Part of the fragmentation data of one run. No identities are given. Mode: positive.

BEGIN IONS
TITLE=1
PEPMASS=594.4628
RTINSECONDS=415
95.9984 28
160.0422 100
161.0440 16
171.0488 3
174.0594 3
177.0719 10
181.0533 3
293.1281 5
310.2964 7
335.2044 6
482.3978 11
497.2729 8
498.2703 4
499.4249 17
500.4250 10
591.4160 36
592.2510 3
592.4156 16
END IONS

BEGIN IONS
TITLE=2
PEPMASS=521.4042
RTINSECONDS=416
173.0522 1
176.0356 1
237.0897 1
239.0678 1
357.2625 3
519.2568 27
519.3995 1
521.4037 100
END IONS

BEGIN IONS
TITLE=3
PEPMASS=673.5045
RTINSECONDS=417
110.0200 1
160.9897 1
175.9973 1
197.0471 1
335.2033 2
337.2222 2
338.2209 1
391.2361 1
393.2455 5
394.2559 1
521.4128 3
535.3863 1
543.3969 1
611.9368 1
670.4641 3
671.4880 20
671.5971 1
673.5035 100
END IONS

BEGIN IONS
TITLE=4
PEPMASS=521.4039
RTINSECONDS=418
123.0010 1
357.2607 2
519.2547 48
519.3558 1
519.3926 1
521.4028 100
END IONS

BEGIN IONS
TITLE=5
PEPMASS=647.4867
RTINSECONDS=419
184.8597 1
313.2598 2
335.2047 10
336.2131 2
391.2366 4
392.2051 2
392.2464 2
644.4852 3
645.3716 1
645.4813 7
647.4861 100
END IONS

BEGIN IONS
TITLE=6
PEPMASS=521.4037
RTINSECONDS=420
120.9462 2
184.8608 4
245.1239 1
275.1131 1
357.2607 1
518.3129 1
518.3519 2
519.2571 61
519.3584 2
519.3943 2
521.4039 100
END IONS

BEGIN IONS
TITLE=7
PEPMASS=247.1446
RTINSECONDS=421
124.0470 100
125.0495 6
148.0509 24
162.9646 7
165.0786 6
184.8590 12
END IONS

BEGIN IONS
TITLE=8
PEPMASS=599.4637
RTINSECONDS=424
123.0011 6
160.0408 3
184.8575 5
195.0629 4
237.1386 3
319.2096 16
320.2154 4
497.2739 3
519.2560 67
520.2631 16
521.4050 23
522.4092 3
543.3808 6
596.4347 6
597.3607 5
597.4742 7
599.4662 100
END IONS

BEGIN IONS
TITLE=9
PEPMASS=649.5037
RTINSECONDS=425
123.0030 1
134.9648 1
184.8583 2
313.2594 1
335.2043 3
337.0909 1
337.2206 6
338.0943 1
338.2253 1
391.2395 1
393.2520 5
394.2502 1
580.4446 1
646.4087 1
646.4860 2
647.3680 1
647.4885 24
649.5026 100
END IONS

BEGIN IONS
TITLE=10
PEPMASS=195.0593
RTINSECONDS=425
83.0113 8
108.9961 3
110.0287 21
123.0026 12
138.0286 100
139.0320 6
195.0588 27
END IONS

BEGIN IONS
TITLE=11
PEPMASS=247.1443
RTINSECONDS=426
104.9485 4
107.0163 4
124.0469 100
125.0512 7
148.0505 14
165.0779 10
184.8574 13
189.0862 5
END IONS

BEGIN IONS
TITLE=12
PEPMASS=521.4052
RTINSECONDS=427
104.9491 3
184.8589 11
266.8734 3
518.3697 2
518.4207 3
519.2574 100
519.4056 3
521.3990 20
END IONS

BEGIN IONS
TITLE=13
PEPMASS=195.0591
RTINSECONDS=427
83.0114 7
108.9962 4
110.0285 23
123.0022 14
138.0288 100
139.0315 7
195.0590 27
END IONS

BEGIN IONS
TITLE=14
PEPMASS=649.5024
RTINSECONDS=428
156.9528 1
184.8590 1
284.7996 1
313.2621 1
337.0899 1
337.2222 9
338.2252 2
339.2257 1
391.2312 1
393.2502 5
394.2528 3
565.4301 1
580.4413 1
609.3195 1
646.4764 1
647.3564 1
647.4870 10
649.5029 100
END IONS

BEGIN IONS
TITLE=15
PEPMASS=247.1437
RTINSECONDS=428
80.8997 7
104.9457 10
106.0221 5
107.0164 6
124.0467 100
125.0507 10
148.0518 25
162.8712 5
162.9637 12
165.0781 6
166.9755 7
184.8570 12
END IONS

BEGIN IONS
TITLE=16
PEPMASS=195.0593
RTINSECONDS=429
83.0115 9
108.9971 3
110.0287 24
123.0025 16
138.0286 100
139.0313 7
195.0593 27
END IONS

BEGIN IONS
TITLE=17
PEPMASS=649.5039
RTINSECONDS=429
184.8564 4
309.1469 1
335.2036 1
337.0899 1
337.2207 8
338.0971 1
346.7703 1
354.3223 1
393.2521 7
394.2628 1
609.2942 3
610.2937 2
646.4624 2
647.3607 2
647.4863 12
649.5023 100
END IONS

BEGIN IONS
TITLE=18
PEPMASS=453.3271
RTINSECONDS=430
104.9477 5
107.9223 2
134.9675 2
144.0435 2
181.0535 2
184.8626 2
185.8605 2
186.9639 2
187.0025 2
188.0155 22
189.0202 5
295.1416 1
368.3387 2
451.2567 2
451.3014 2
453.3283 100
END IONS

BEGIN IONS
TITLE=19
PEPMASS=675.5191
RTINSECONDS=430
120.9479 3
176.0394 2
184.8577 2
186.9616 2
337.2220 6
339.1691 2
393.2504 4
395.2787 2
535.4196 3
587.5503 3
595.4297 2
614.5005 2
672.5003 7
673.5010 14
675.5197 100
END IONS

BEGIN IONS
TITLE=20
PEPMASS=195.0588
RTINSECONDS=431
83.0115 6
108.9963 4
110.0280 24
123.0021 17
138.0287 100
139.0313 7
195.0593 24
END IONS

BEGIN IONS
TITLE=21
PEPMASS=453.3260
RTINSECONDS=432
104.9463 2
120.9456 1
122.9424 1
134.9607 1
160.9840 1
184.8581 2
186.9635 1
188.0148 16
189.0214 4
195.0597 2
205.0481 1
206.0195 1
268.9771 1
451.2575 1
451.3128 1
453.3266 100
END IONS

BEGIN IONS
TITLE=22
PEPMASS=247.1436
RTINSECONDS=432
104.9486 11
107.0157 11
124.0466 100
125.0490 4
148.0506 9
165.0787 8
166.9755 10
184.8583 12
END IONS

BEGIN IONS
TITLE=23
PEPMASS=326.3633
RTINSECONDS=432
72.0301 3
80.8981 2
90.0447 3
104.9482 3
160.0041 2
160.9843 3
162.9631 3
184.1755 6
184.8585 28
185.8552 2
186.1910 27
186.9638 2
187.1963 3
283.2438 32
326.3624 100
END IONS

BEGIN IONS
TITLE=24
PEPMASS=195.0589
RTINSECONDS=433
83.0113 8
108.9974 5
110.0283 29
111.0304 2
123.0024 15
138.0287 100
139.0318 6
195.0586 32
END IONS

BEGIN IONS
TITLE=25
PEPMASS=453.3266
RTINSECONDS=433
104.9479 2
134.9638 1
156.9906 1
184.8572 2
186.9657 1
188.0151 14
189.0210 4
190.9976 1
195.0598 1
209.0574 1
221.0943 1
337.1564 1
450.2404 1
451.1989 1
451.2919 1
453.3265 100
END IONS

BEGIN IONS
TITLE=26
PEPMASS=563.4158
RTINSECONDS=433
156.9521 1
184.8620 3
185.8605 1
195.0699 1
281.2735 1
282.2593 9
283.2601 2
299.2837 2
310.2945 9
311.2963 2
327.3238 4
328.3197 1
361.9277 1
520.2617 1
560.5169 11
561.3720 2
561.5216 2
563.4162 100
END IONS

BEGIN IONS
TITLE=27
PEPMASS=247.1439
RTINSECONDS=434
107.0169 5
124.0461 100
125.0490 6
148.0505 27
162.9669 6
165.0785 6
184.8572 16
END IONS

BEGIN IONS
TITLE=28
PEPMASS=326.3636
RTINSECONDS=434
104.9483 2
160.9859 12
162.9667 4
182.8638 4
184.1736 3
184.8592 33
185.8596 10
186.1916 30
187.1985 4
283.2434 21
284.2437 5
326.3633 100
END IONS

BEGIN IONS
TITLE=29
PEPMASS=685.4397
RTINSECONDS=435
160.9811 1
175.0044 1
176.9819 1
184.8595 1
282.8647 1
519.2571 3
520.2587 1
549.4371 2
550.4310 1
597.4467 1
601.4849 1
682.4431 1
683.3511 1
683.4316 1
685.4398 100
END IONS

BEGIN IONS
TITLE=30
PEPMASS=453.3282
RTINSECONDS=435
104.9478 5
120.9465 2
162.9649 2
174.9996 2
184.8560 6
186.9651 3
188.0145 14
189.0191 4
190.0246 2
195.0651 3
209.0483 2
325.1463 2
453.3266 100
END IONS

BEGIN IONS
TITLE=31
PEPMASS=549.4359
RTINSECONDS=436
160.9841 2
184.8592 6
185.8598 2
265.0825 1
346.7789 2
347.7703 1
463.2029 1
547.3554 2
549.4377 100
END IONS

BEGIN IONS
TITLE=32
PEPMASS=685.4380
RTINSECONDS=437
156.9538 1
313.2020 1
341.1908 1
519.2552 3
520.2551 1
549.4366 8
550.4421 1
597.4506 1
599.4551 1
601.4671 1
682.4605 1
682.5771 1
683.4414 1
683.5582 1
685.4392 100
END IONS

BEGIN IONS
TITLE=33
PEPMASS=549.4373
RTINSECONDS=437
120.9438 1
134.9659 1
184.8593 2
242.8256 1
249.0892 1
546.3699 1
546.4067 1
547.4236 1
549.4370 100
END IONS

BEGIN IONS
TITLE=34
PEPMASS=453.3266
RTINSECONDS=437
134.9631 4
156.9583 2
175.0841 2
184.8600 4
186.9679 6
188.0146 15
189.0173 2
237.0860 3
268.9803 3
373.0911 2
426.2082 2
451.2180 3
451.2557 2
453.3279 100
END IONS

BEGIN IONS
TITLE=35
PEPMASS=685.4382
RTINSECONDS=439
104.9457 1
184.8589 1
341.1858 1
519.2556 3
520.2603 1
549.4351 2
597.4489 2
598.4484 1
599.4558 1
623.4633 1
683.4648 1
685.4377 100
END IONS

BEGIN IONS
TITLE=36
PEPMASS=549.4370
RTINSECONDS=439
104.9459 5
120.9435 3
134.9646 7
146.9657 4
184.8598 14
186.9668 6
195.0618 6
305.1219 4
469.3072 5
546.4085 5
547.3396 4
547.3726 4
549.4344 100
END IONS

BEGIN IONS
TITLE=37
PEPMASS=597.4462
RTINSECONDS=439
104.9489 3
184.8568 3
282.2581 3
301.1935 7
302.1910 3
319.2091 2
341.1922 100
342.1939 17
343.2026 3
359.2014 2
429.3211 3
430.3226 2
497.2711 2
519.2554 16
520.2581 4
579.4390 2
597.4456 77
END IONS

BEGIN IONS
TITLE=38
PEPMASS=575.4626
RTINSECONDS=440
107.9240 4
134.9643 3
144.0441 3
184.8589 8
202.0615 3
204.9602 3
251.1044 2
253.1170 3
319.2079 10
320.2069 4
433.0020 2
573.3008 3
573.4489 6
573.5021 17
575.4631 100
END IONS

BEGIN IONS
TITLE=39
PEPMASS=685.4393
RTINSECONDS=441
519.2574 3
520.2642 1
549.4369 1
597.4611 1
598.4482 1
599.4190 1
600.4271 1
683.4399 1
683.4908 1
683.5480 1
685.4396 100
END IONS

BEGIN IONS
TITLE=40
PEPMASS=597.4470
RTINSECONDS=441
104.9486 6
184.8557 10
186.9668 6
249.0877 4
277.1246 4
296.1668 4
301.1920 15
302.1962 6
341.1927 100
342.1956 23
497.2737 9
498.2690 4
519.2611 43
520.2549 6
595.2711 4
595.3921 6
595.4835 5
597.4477 89
END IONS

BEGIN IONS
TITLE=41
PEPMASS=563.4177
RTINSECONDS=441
123.0016 5
134.9656 4
184.8608 11
281.2762 4
282.2623 18
283.2659 5
299.2936 6
309.3089 4
310.2961 24
311.2990 7
318.9069 5
327.3252 5
560.5197 39
561.3180 4
561.4003 6
561.5235 13
563.4172 100
END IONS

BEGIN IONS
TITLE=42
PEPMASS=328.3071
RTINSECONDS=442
90.0444 3
104.9478 6
134.9672 5
160.9841 3
162.9638 4
166.9770 3
184.8587 21
185.8575 4
186.1914 24
190.9534 2
283.2437 22
284.2473 5
326.3633 100
END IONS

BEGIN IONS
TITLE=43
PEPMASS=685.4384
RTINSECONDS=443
519.2587 3
520.2627 1
597.4481 1
601.4371 1
683.4310 1
685.4380 100
END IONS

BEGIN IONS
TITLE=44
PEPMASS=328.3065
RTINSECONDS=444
72.0299 3
80.8996 3
90.0441 3
104.9484 6
134.9634 5
160.9860 4
162.0184 5
162.9670 11
184.8588 21
185.8584 8
186.1914 38
187.1946 5
283.2431 31
284.2504 6
326.3625 100
END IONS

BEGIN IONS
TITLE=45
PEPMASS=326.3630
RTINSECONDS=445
72.0281 5
160.9838 10
161.9904 3
162.9652 11
184.8601 15
185.8557 3
186.1908 18
187.1950 3
283.2456 24
284.2482 4
326.3623 100
END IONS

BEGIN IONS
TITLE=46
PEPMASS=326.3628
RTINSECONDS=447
72.0293 6
90.0459 3
104.9492 4
160.9859 19
162.9654 3
181.0563 3
183.0332 3
184.8585 17
186.1924 29
283.2467 19
326.3629 100
END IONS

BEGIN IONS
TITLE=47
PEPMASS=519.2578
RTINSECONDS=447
104.9490 6
134.9630 5
181.0554 3
184.8615 7
195.0626 3
273.1268 3
517.2265 4
517.3010 4
517.3748 7
519.2598 100
END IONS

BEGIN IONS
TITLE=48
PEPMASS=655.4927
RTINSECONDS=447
123.0024 8
184.8559 3
319.2055 7
338.0975 4
375.2370 4
652.5367 7
653.4968 6
655.4938 100
END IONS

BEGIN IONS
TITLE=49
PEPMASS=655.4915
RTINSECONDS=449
186.9650 3
219.0686 2
236.1108 2
266.0953 2
319.2097 7
337.2595 3
375.2369 4
652.5197 10
653.5005 6
655.4907 100
END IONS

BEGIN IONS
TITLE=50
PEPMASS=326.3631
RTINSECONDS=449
72.0290 6
104.9485 7
160.9843 11
162.9630 7
181.0481 3
184.8588 14
186.1947 16
187.1972 10
201.0224 3
283.2448 26
284.2466 3
326.3630 100
END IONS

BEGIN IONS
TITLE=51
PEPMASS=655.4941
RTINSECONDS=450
123.0040 2
160.9845 2
193.0584 3
251.0963 2
319.2078 13
320.2148 5
337.0835 2
375.2422 4
512.3347 2
519.2485 2
652.5144 4
653.4835 6
655.4923 100
END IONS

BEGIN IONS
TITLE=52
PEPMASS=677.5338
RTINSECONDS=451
337.2195 10
341.1929 3
366.1364 2
393.2497 7
394.2618 3
495.2512 5
496.2551 3
519.2632 3
551.3238 5
597.4584 4
599.4673 4
607.3856 6
663.4625 5
674.5125 4
675.4344 4
675.5215 11
677.5341 100
END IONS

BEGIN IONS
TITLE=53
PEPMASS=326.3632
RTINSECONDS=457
80.8959 4
104.9488 9
160.9855 17
161.9859 6
162.0169 4
162.9629 9
175.0000 5
184.1750 5
184.8591 33
184.9461 3
185.8567 4
186.1919 24
283.2434 15
284.2530 4
326.3615 100
END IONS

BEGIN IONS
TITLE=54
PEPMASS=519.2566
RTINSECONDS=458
134.9635 3
160.9827 2
175.0138 3
184.8577 4
186.9671 3
195.0704 2
237.0879 2
297.1147 2
437.2337 2
517.2989 2
517.3718 3
517.4649 3
519.2577 100
END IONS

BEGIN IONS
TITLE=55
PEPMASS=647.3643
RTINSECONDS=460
134.9636 2
323.2036 2
337.0977 3
401.8398 2
585.5204 2
644.4782 3
644.5158 2
645.3380 2
645.4951 3
647.3644 100
END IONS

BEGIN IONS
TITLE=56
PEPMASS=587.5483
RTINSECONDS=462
104.9467 1
134.9625 1
156.9648 1
162.9624 1
497.2699 1
519.2545 1
529.8871 1
584.5212 1
585.4564 1
585.5134 1
587.5477 100
END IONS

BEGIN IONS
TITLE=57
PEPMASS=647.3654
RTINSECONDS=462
184.8544 1
195.0576 2
329.1367 1
585.5081 1
608.4282 2
644.4711 2
644.5338 2
644.6182 1
645.4804 2
645.5549 2
647.3658 100
END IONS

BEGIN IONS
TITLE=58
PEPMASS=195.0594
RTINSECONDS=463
83.0109 7
108.9976 3
110.0283 22
123.0025 15
138.0288 100
139.0322 3
195.0596 24
END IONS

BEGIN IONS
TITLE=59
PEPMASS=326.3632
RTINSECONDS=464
72.0284 6
160.9856 8
162.9646 7
184.8585 11
186.1905 26
187.1961 7
193.0527 4
283.2449 13
284.2486 4
326.3644 100
END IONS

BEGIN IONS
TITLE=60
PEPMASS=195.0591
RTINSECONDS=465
83.0109 9
108.9959 8
110.0289 38
123.0015 24
138.0287 100
139.0324 4
195.0588 30
END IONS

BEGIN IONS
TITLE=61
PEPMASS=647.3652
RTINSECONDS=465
120.9442 2
123.0029 3
160.9866 2
337.0957 2
608.4216 10
609.4355 2
644.5045 2
645.5220 2
647.3650 100
END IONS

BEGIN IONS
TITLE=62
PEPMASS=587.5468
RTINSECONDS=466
104.9464 2
163.0401 2
176.9796 2
186.9696 3
561.9070 2
585.4871 2
587.5482 100
END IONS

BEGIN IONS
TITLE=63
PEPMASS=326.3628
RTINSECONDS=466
160.9845 23
161.9867 4
162.9636 6
184.1786 5
184.8609 9
186.1914 24
187.1974 4
283.2425 19
326.3638 100
END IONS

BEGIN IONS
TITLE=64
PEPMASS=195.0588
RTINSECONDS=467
83.0129 3
108.9962 4
110.0279 16
123.0022 12
138.0285 100
139.0314 3
195.0581 29
END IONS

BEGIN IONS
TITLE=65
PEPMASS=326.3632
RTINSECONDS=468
104.9492 10
122.9996 4
160.9854 8
184.1744 4
186.1908 14
187.1946 8
283.2426 22
326.3632 100
END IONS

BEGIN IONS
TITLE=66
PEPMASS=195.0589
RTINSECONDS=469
82.0021 2
83.0113 11
108.9949 3
110.0284 25
123.0019 15
138.0282 100
139.0323 5
195.0596 36
END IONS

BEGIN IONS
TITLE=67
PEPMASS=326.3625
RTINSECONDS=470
107.0387 3
160.9858 10
162.9634 7
184.8558 8
186.1905 15
187.1952 4
283.2437 13
326.3614 100
END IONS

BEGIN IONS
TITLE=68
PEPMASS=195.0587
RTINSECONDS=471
68.9931 4
83.0105 8
108.9957 4
110.0283 21
123.0028 16
124.0089 2
138.0287 100
139.0296 3
195.0590 21
END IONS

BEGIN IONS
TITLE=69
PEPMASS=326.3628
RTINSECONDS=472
72.0285 4
160.9833 24
162.9643 5
175.0016 4
184.1770 3
184.8580 12
186.1920 19
202.8663 4
255.0940 4
283.2450 15
326.3621 100
END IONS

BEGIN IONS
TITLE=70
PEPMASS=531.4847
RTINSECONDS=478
123.0022 9
186.9662 22
295.1410 8
531.4837 100
END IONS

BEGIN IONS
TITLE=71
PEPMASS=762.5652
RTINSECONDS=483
98.0507 35
100.0670 100
101.0711 6
102.0796 4
103.0799 4
123.0027 4
497.2799 7
519.2620 9
685.4360 64
686.4405 19
759.4235 5
759.5805 5
END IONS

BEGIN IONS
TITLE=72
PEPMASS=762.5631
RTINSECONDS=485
98.0519 33
100.0666 100
101.0709 5
102.0839 19
120.9464 5
132.9482 5
156.9579 5
176.0357 5
186.9626 6
215.0460 6
265.0806 5
281.1192 5
345.1537 6
519.2586 12
607.3774 5
685.4386 62
686.4451 18
759.5645 6
END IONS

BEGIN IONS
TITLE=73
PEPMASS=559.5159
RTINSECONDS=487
134.9638 2
160.9836 3
162.9637 4
184.8596 3
228.9613 3
293.1169 2
312.1427 2
519.2664 5
557.3389 2
557.4414 2
557.4960 3
559.5158 100
END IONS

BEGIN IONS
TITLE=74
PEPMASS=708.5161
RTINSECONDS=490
323.1345 5
439.1975 8
440.1966 4
495.2620 54
496.2691 18
497.2724 5
551.3279 58
552.3362 22
553.3365 5
607.3900 100
608.3954 38
609.4058 5
639.4932 5
663.4592 55
664.4603 26
665.4700 5
705.5770 5
706.5734 5
END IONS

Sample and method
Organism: Paenibacillus peoriae
MS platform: impact HD
Preparation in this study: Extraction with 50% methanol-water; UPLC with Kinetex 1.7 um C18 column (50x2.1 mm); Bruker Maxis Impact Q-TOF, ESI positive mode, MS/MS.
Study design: Bacterial strains (Paenibacillus peoriae, Pseudomonas fluorescens and an unknown Paenibacillus) were grown on ground coffee and sampled over a time course of 0 to 7 days. Coffee without inoculum serves as a matrix control.
Sample: extract: 50% methanol in water; time: day 2; material: ground coffee culture extract
Project: Paenibacillus and Pseudomonas | coffee culture | MS POS
Accession: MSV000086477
